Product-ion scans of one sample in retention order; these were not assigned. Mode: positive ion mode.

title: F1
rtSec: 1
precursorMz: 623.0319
mass_to_charge: [540.006, 623.032, 477.990, 558.018, 475.993, 393.971, 455.986, 413.977, 415.970, 331.955, 541.014, 351.956, 289.941, 291.936]
intensity: [100, 94, 36, 34, 25, 23, 21, 17, 14, 11, 10, 10, 8, 6]

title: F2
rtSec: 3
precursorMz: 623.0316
mass_to_charge: [623.030, 540.006, 477.989, 558.018, 475.994, 393.970, 455.985, 415.972, 413.978, 331.954, 541.000, 351.958, 289.944, 457.982]
intensity: [100, 96, 41, 31, 21, 20, 18, 16, 14, 14, 12, 10, 7, 7]

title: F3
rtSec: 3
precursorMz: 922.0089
mass_to_charge: [922.008, 301.139, 790.010]
intensity: [100, 5, 4]

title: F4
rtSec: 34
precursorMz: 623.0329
mass_to_charge: [540.006, 623.032, 477.989, 558.017, 393.972, 475.991, 455.984, 413.974, 415.974, 541.015, 331.953, 351.957, 289.942, 329.963]
intensity: [100, 99, 41, 31, 22, 21, 20, 15, 14, 10, 9, 7, 6, 6]

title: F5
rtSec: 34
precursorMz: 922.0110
mass_to_charge: [922.013, 104.105, 203.050, 789.979, 677.974, 471.857, 201.055]
intensity: [100, 8, 5, 4, 4, 3, 3]

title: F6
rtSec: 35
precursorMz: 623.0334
mass_to_charge: [540.006, 623.032, 477.991, 558.018, 475.994, 455.988, 393.970, 415.972, 541.007, 413.974, 331.953, 351.960, 289.942, 353.953]
intensity: [100, 95, 45, 34, 26, 23, 23, 16, 15, 14, 11, 10, 8, 7]

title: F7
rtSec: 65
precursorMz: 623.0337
mass_to_charge: [623.032, 540.006, 477.989, 558.018, 393.971, 455.990, 475.992, 413.975, 331.955, 415.975, 541.009, 351.959, 457.983, 478.987]
intensity: [100, 86, 39, 33, 22, 18, 16, 14, 13, 13, 11, 7, 6, 6]

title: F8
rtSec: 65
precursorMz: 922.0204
mass_to_charge: [922.014, 677.966]
intensity: [100, 5]

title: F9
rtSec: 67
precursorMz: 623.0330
mass_to_charge: [540.006, 623.033, 477.987, 558.016, 393.970, 475.991, 455.987, 413.976, 415.972, 331.953, 541.011, 351.961, 289.945, 395.969]
intensity: [100, 97, 44, 35, 24, 22, 22, 19, 16, 15, 13, 9, 7, 6]

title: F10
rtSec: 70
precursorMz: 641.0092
mass_to_charge: [602.007, 603.026, 581.963, 540.029]
intensity: [100, 93, 54, 49]

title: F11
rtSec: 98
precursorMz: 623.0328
mass_to_charge: [540.005, 623.031, 477.989, 558.018, 393.969, 475.993, 455.989, 413.975, 415.970, 331.952, 541.005, 351.959, 457.982, 289.939]
intensity: [100, 98, 41, 34, 26, 24, 21, 15, 13, 12, 10, 7, 6, 6]

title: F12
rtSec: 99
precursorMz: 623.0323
mass_to_charge: [540.007, 623.033, 477.991, 558.016, 393.971, 475.993, 455.988, 415.967, 413.977, 541.007, 331.953, 351.962, 289.943, 457.986]
intensity: [100, 94, 38, 26, 21, 21, 20, 15, 14, 12, 12, 8, 8, 7]

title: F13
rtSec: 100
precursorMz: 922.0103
mass_to_charge: [922.013, 790.000, 643.999]
intensity: [100, 8, 3]

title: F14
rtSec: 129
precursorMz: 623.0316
mass_to_charge: [540.005, 623.032, 477.990, 558.018, 393.970, 475.993, 455.990, 413.976, 415.971, 331.956, 541.006, 351.961, 287.949, 457.982]
intensity: [100, 86, 44, 36, 27, 26, 20, 17, 14, 14, 13, 9, 8, 8]

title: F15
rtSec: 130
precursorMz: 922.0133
mass_to_charge: [922.015, 790.001]
intensity: [100, 4]

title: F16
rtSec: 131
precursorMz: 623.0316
mass_to_charge: [540.006, 623.033, 477.991, 558.018, 475.995, 393.971, 455.985, 413.975, 415.972, 331.954, 541.006, 351.958, 269.937, 457.978]
intensity: [100, 95, 41, 34, 23, 22, 20, 15, 14, 12, 11, 10, 6, 6]

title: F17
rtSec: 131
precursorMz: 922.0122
mass_to_charge: [922.014, 510.454, 301.134, 790.002]
intensity: [100, 4, 3, 3]

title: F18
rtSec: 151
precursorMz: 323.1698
mass_to_charge: [192.103, 164.106, 132.076, 186.091, 182.092, 193.103, 186.034, 95.087, 136.083, 140.079, 132.052, 183.089, 119.039, 158.042]
intensity: [100, 57, 30, 24, 21, 12, 8, 8, 7, 7, 6, 5, 5, 5]

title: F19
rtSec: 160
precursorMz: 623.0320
mass_to_charge: [540.006, 623.031, 477.989, 558.017, 393.970, 455.988, 475.993, 413.977, 415.969, 331.953, 541.008, 289.942, 351.956, 457.983]
intensity: [100, 95, 37, 35, 25, 24, 23, 16, 15, 14, 13, 9, 8, 7]

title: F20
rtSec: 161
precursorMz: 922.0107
mass_to_charge: [922.015, 301.074, 301.024, 303.069, 302.081, 377.080, 789.909, 647.160, 262.987, 789.973, 195.096, 677.964, 364.025]
intensity: [100, 59, 11, 8, 5, 4, 4, 3, 3, 3, 3, 3, 3]

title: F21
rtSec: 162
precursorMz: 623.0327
mass_to_charge: [623.033, 540.005, 477.991, 558.016, 393.971, 475.994, 455.984, 415.972, 413.979, 541.008, 331.952, 289.942, 351.956, 290.929]
intensity: [100, 95, 40, 31, 24, 22, 18, 18, 16, 14, 12, 9, 8, 5]

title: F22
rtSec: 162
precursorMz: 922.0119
mass_to_charge: [922.014, 301.070, 790.000, 301.038, 644.015, 446.114, 479.544, 565.979, 685.994]
intensity: [100, 33, 6, 5, 4, 4, 3, 3, 3]

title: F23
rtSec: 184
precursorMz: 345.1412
mass_to_charge: [204.065, 206.046, 164.071, 146.061, 204.022, 124.076, 207.040, 194.963, 222.072, 256.030, 210.049, 285.101]
intensity: [100, 14, 12, 11, 10, 9, 7, 7, 7, 6, 6, 6]

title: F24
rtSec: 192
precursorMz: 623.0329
mass_to_charge: [623.031, 540.006, 477.989, 558.018, 393.971, 475.993, 455.986, 415.970, 413.977, 331.953, 541.009, 351.959, 289.944, 457.987]
intensity: [100, 98, 40, 35, 22, 19, 17, 15, 14, 13, 10, 9, 7, 7]

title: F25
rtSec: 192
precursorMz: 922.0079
mass_to_charge: [526.051, 207.004, 778.934, 174.878, 423.975]
intensity: [100, 59, 59, 51, 47]

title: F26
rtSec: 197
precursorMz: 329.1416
mass_to_charge: [329.146, 191.052, 233.043, 327.084, 204.063, 233.006, 192.060, 217.010, 252.961, 160.071, 147.020, 234.047, 258.885, 260.102]
intensity: [100, 15, 13, 13, 10, 10, 9, 6, 6, 6, 6, 6, 6, 5]

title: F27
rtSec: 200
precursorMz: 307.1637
mass_to_charge: [164.070, 136.077, 138.090, 165.076, 137.081, 152.069, 124.073, 126.094, 164.032, 123.068, 139.100, 244.120, 140.075, 108.076]
intensity: [100, 71, 51, 7, 7, 6, 5, 5, 5, 4, 4, 4, 3, 3]

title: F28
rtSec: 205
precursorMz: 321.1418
mass_to_charge: [243.114, 285.121, 257.128, 258.109, 228.089, 215.082, 286.125, 244.114, 215.117, 229.096, 240.099, 259.114, 242.106, 214.120]
intensity: [100, 99, 97, 70, 29, 28, 26, 22, 21, 19, 18, 14, 13, 13]

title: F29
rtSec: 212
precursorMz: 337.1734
mass_to_charge: [164.071, 136.075, 124.075, 165.071, 196.098, 229.136, 173.086, 137.084, 257.123, 182.067, 295.199, 190.091, 148.073, 309.092]
intensity: [100, 50, 17, 16, 15, 7, 5, 5, 5, 4, 4, 3, 3, 3]

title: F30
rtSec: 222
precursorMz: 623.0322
mass_to_charge: [540.008, 623.031, 558.016, 477.989, 393.973, 475.995, 455.988, 413.976, 415.967, 331.955, 541.013, 351.960, 353.955, 289.942]
intensity: [100, 90, 33, 33, 25, 24, 21, 15, 14, 13, 13, 8, 7, 6]

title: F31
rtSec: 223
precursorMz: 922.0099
mass_to_charge: [922.006, 644.017, 559.235, 728.889, 376.048, 576.260]
intensity: [100, 6, 5, 4, 4, 4]

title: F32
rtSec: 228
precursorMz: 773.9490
mass_to_charge: [462.265, 480.276, 463.268, 337.251, 516.301, 498.285, 481.278, 464.264, 338.252, 517.299, 499.290, 482.274, 319.241]
intensity: [100, 37, 30, 18, 16, 15, 10, 8, 7, 6, 5, 5, 4]

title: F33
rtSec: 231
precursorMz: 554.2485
mass_to_charge: [554.247, 536.228, 500.214, 518.222, 147.999, 429.264, 519.228, 184.069, 537.226, 184.034, 552.234, 538.229, 537.146, 501.206]
intensity: [100, 11, 11, 10, 4, 3, 3, 2, 2, 2, 2, 2, 2, 2]

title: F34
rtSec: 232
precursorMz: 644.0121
mass_to_charge: [554.244, 572.260, 555.261, 184.075, 573.264, 556.254, 602.000, 337.220, 555.216, 560.280, 339.122, 595.255, 572.139, 577.705]
intensity: [100, 26, 15, 13, 13, 9, 8, 8, 7, 7, 7, 7, 7, 6]

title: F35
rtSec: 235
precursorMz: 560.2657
mass_to_charge: [560.265, 339.116, 558.215, 525.244, 208.067, 506.241, 522.204, 337.240, 148.010, 197.129, 161.023, 368.226, 201.080, 201.165]
intensity: [100, 7, 6, 4, 4, 4, 3, 3, 3, 3, 3, 3, 3, 3]

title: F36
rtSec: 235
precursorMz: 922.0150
mass_to_charge: [922.014, 560.248, 561.248, 562.274, 326.108, 568.173, 789.977]
intensity: [100, 10, 6, 6, 4, 4, 4]

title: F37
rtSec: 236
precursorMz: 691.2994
mass_to_charge: [339.129, 357.139, 340.135, 340.117, 462.245, 622.021, 285.100, 339.033, 257.133, 184.069, 358.145, 588.232, 463.275, 433.207]
intensity: [100, 66, 15, 12, 8, 7, 5, 5, 5, 5, 5, 5, 4, 4]

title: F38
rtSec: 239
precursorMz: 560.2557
mass_to_charge: [560.261, 558.237, 316.154, 339.264, 184.069, 134.064, 187.147, 252.079, 250.123, 126.081, 262.093, 121.104, 524.222, 243.217]
intensity: [100, 25, 6, 6, 6, 5, 5, 5, 5, 4, 4, 4, 4, 4]

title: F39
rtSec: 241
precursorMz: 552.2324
mass_to_charge: [552.228, 534.210, 148.003, 411.253, 536.242, 518.247, 500.236, 516.219, 537.267, 537.234, 500.183, 518.197, 535.216, 393.232]
intensity: [100, 15, 14, 14, 10, 7, 6, 5, 5, 4, 4, 4, 3, 3]

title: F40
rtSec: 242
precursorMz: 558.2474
mass_to_charge: [558.248, 460.258, 335.235, 208.058, 148.002, 461.254, 537.239, 519.220, 337.251, 540.228, 317.224, 336.244, 555.250, 227.144]
intensity: [100, 16, 13, 10, 9, 8, 6, 6, 5, 5, 5, 5, 5, 5]

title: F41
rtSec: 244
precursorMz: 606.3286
mass_to_charge: [358.173, 606.326, 359.181, 481.244, 360.183, 481.217, 166.084, 482.252, 168.101, 184.072, 482.224, 483.264, 167.089, 357.167]
intensity: [100, 58, 57, 9, 9, 9, 8, 8, 6, 5, 5, 5, 4, 3]

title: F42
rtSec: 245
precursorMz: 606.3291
mass_to_charge: [358.176, 359.176, 481.240, 166.081, 482.255, 358.110, 184.069, 360.180, 481.198, 168.104, 148.010, 359.132, 314.148, 483.255]
intensity: [100, 32, 9, 9, 8, 7, 6, 5, 5, 4, 4, 4, 4, 4]

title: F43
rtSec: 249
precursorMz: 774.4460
mass_to_charge: [462.266, 480.276, 463.269, 498.287, 337.252, 481.281, 516.297, 464.268, 499.291, 482.277, 338.255, 517.301]
intensity: [100, 43, 30, 29, 16, 14, 11, 10, 9, 4, 4, 3]

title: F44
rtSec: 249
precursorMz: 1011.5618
mass_to_charge: [462.266, 480.276, 463.267, 337.253, 498.287, 460.252, 476.246, 481.284, 494.253, 464.264, 516.298, 335.235, 477.245, 461.251]
intensity: [100, 35, 29, 22, 18, 14, 12, 11, 9, 8, 7, 6, 5, 5]

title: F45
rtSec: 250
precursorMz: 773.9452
mass_to_charge: [462.266, 480.276, 463.270, 498.287, 337.252, 481.280, 516.298, 499.292, 464.267, 482.279, 338.255, 517.303]
intensity: [100, 42, 30, 29, 15, 13, 11, 9, 8, 4, 4, 3]

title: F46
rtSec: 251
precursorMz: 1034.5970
mass_to_charge: [462.266, 480.276, 463.269, 498.287, 481.280, 337.251, 516.297, 499.290, 464.267, 1031.591, 482.277, 1032.593, 517.300, 338.255]
intensity: [100, 46, 32, 31, 15, 12, 11, 10, 10, 6, 5, 5, 4, 3]

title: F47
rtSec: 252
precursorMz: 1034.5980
mass_to_charge: [462.266, 480.277, 498.287, 463.269, 481.280, 516.297, 337.251, 499.290, 464.267, 1031.590, 482.278, 1032.594, 517.301, 338.254]
intensity: [100, 49, 34, 32, 16, 13, 13, 11, 10, 7, 5, 5, 4, 3]

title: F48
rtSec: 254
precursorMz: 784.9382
mass_to_charge: [538.280, 462.267, 539.284, 480.278, 463.271, 520.269, 498.286, 337.252, 481.281, 502.259, 540.287, 516.304, 464.266, 413.265]
intensity: [100, 90, 34, 32, 26, 22, 20, 15, 11, 10, 8, 8, 7, 7]

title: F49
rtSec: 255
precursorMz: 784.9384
mass_to_charge: [538.279, 462.265, 539.283, 480.275, 463.270, 520.269, 498.287, 337.253, 502.259, 540.283, 481.281, 413.265, 464.270, 499.295]
intensity: [100, 96, 32, 31, 31, 27, 23, 17, 13, 10, 10, 9, 8, 7]

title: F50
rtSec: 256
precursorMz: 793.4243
mass_to_charge: [462.266, 538.284, 480.278, 463.269, 337.253, 498.285, 560.264, 500.212, 520.269, 481.281, 464.269, 539.289, 499.282, 516.304]
intensity: [100, 52, 37, 27, 22, 19, 11, 11, 11, 11, 10, 10, 7, 6]

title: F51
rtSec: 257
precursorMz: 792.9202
mass_to_charge: [462.267, 538.279, 480.275, 463.268, 498.289, 337.252, 520.273, 539.285, 560.264, 462.195, 481.281, 464.268, 500.221, 516.293]
intensity: [100, 60, 33, 31, 19, 18, 17, 16, 13, 12, 11, 11, 9, 8]

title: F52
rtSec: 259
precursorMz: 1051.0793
mass_to_charge: [538.281, 498.289, 462.268, 480.276, 539.287, 516.301, 499.293, 1031.589, 517.298, 481.280, 1032.600, 520.273, 463.269, 540.289]
intensity: [100, 33, 28, 28, 24, 23, 12, 11, 10, 8, 8, 6, 6, 5]

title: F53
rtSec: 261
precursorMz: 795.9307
mass_to_charge: [538.280, 462.263, 463.270, 337.238, 480.272, 520.271, 560.263, 481.268, 498.288, 540.286, 539.272, 502.265, 337.199, 355.269]
intensity: [100, 93, 33, 29, 28, 26, 24, 22, 20, 16, 16, 14, 13, 12]

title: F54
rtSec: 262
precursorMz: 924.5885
mass_to_charge: [462.266, 480.277, 463.269, 337.251, 498.288, 481.276, 464.268, 516.296, 338.254, 922.017, 499.288, 482.279, 319.242]
intensity: [100, 28, 28, 17, 16, 10, 8, 6, 5, 5, 5, 3, 3]

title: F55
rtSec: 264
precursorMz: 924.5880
mass_to_charge: [462.267, 922.008, 337.252, 480.274, 463.266, 921.932, 498.285, 481.284, 464.276, 923.024, 560.261, 922.979, 464.240, 227.147]
intensity: [100, 59, 29, 28, 19, 14, 11, 10, 9, 9, 9, 8, 7, 5]

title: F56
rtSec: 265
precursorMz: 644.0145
mass_to_charge: [554.249, 555.254, 644.016, 602.022, 554.172, 337.253, 556.204, 572.256, 501.218, 536.258, 573.271, 356.162, 216.036]
intensity: [100, 39, 21, 16, 14, 14, 12, 10, 7, 7, 7, 6, 6]

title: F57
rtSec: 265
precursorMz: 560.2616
mass_to_charge: [560.263, 558.236, 524.236, 337.258, 554.243, 184.068, 555.233, 506.234, 289.098, 355.253, 542.243, 274.126, 337.189, 525.242]
intensity: [100, 7, 4, 4, 3, 3, 3, 2, 2, 2, 2, 2, 2, 2]

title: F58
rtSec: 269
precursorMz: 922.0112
mass_to_charge: [922.013, 462.268, 316.188, 560.234, 560.268, 480.280, 498.271, 463.261, 294.207, 499.288, 462.221, 712.225, 520.261, 516.125]
intensity: [100, 25, 16, 12, 10, 9, 7, 6, 6, 5, 5, 5, 5, 5]

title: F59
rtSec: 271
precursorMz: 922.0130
mass_to_charge: [922.015, 560.269, 480.277, 498.292, 462.274, 554.252, 316.192, 561.270, 534.029, 443.249, 498.255, 166.083, 526.269, 560.218]
intensity: [100, 11, 10, 9, 8, 8, 7, 6, 6, 6, 5, 5, 5, 5]

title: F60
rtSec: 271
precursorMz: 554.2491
mass_to_charge: [184.072, 554.247, 148.003, 104.105, 536.231, 498.263, 357.273, 185.082, 484.250, 500.219, 552.282, 337.246, 395.253, 518.214]
intensity: [100, 92, 19, 18, 14, 10, 9, 7, 6, 6, 6, 5, 5, 4]

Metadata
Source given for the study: animalia
Acquired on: maXis
Preparation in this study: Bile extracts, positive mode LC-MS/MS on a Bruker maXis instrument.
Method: positive mode LC-MS/MS, maXis
Material: bile
Title: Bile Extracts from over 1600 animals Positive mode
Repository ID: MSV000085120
